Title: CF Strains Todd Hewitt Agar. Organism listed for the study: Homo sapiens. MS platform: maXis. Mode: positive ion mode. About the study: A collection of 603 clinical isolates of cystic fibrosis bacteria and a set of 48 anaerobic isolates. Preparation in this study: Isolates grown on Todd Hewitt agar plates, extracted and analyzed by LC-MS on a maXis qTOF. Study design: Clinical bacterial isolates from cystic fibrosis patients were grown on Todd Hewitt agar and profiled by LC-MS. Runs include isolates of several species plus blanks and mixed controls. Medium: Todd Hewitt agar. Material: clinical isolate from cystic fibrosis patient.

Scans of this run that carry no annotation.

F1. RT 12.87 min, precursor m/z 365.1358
95.0874 (1.000) 353.3134 (0.860) 299.1119 (0.686) 184.1631 (0.674) 111.1143 (0.663) 142.0721 (0.628) 170.1503 (0.570) 363.1788 (0.500) 183.1878 (0.465) 111.0808 (0.360)

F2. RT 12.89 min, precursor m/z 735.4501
735.4561 (1.000) 439.2928 (0.219) 216.9168 (0.202) 379.0134 (0.180) 538.4050 (0.175) 733.5410 (0.175) 733.3887 (0.152) 226.9535 (0.147) 651.0435 (0.147) 519.4520 (0.144) 530.3234 (0.144) 271.1879 (0.141) 291.2060 (0.141) 313.7124 (0.141) 597.0991 (0.139) 99.0811 (0.136) 305.2495 (0.136) 404.3070 (0.133) 361.1250 (0.130) 731.4358 (0.127) 733.4656 (0.125) 218.9168 (0.122)

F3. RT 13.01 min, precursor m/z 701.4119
701.4125 (1.000) 698.9560 (0.275) 698.4545 (0.165) 256.1544 (0.149) 650.0469 (0.143) 200.9541 (0.136) 623.8836 (0.136) 677.4717 (0.136) 670.4478 (0.134) 226.9431 (0.132) 448.3108 (0.132) 539.8716 (0.132) 115.0722 (0.130) 479.4333 (0.125) 276.2472 (0.121) 565.1070 (0.115) 309.2787 (0.110) 84.0457 (0.108) 360.9978 (0.108) 685.4199 (0.108) 378.2527 (0.104) 686.4631 (0.104)

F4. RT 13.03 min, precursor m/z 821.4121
685.4355 (1.000) 686.4371 (0.586) 687.4395 (0.151) 685.5724 (0.076) 663.4532 (0.074) 155.1036 (0.073) 664.4470 (0.073) 84.0837 (0.065) 642.4189 (0.062) 650.9218 (0.061) 389.2877 (0.058) 429.2923 (0.058) 488.3452 (0.056) 87.0460 (0.055) 532.3396 (0.055) 157.0831 (0.054) 158.1163 (0.053) 488.8270 (0.053) 158.1538 (0.051) 547.3831 (0.051) 642.5852 (0.050) 817.6832 (0.050)

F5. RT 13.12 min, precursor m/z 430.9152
158.9638 (1.000) 226.9507 (0.642) 429.3207 (0.247) 428.2999 (0.195) 429.2819 (0.195) 135.0065 (0.180) 130.1519 (0.159) 162.0478 (0.138) 159.9614 (0.117) 391.3103 (0.115) 327.2314 (0.111) 161.0141 (0.107) 154.9131 (0.105) 389.2210 (0.103) 90.9765 (0.100) 148.1061 (0.100) 176.0640 (0.096) 312.2881 (0.094) 226.0478 (0.092) 371.1632 (0.092) 296.8063 (0.088) 428.7282 (0.086)
